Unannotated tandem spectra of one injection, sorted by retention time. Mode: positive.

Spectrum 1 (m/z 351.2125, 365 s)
107.0857 [51%] 109.0649 [47%] 119.0857 [49%] 123.1168 [64%] 133.1012 [44%] 145.1014 [44%] 157.1012 [41%] 161.0965 [40%] 171.1171 [51%] 269.1536 [49%] 287.1284 [46%] 287.1646 [58%] 305.1386 [41%] 315.1595 [91%] 333.1330 [52%] 333.1707 [100%] 334.1690 [61%] 351.2168 [41%].

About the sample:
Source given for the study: environmental samples
Acquired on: Q Exactive
Study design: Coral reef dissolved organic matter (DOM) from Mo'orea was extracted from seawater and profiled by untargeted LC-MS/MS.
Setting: coral reef, Mo'orea
Material: seawater DOM (PPL extract)
Method: Q Exactive LC-MS/MS, PPL extract
Project: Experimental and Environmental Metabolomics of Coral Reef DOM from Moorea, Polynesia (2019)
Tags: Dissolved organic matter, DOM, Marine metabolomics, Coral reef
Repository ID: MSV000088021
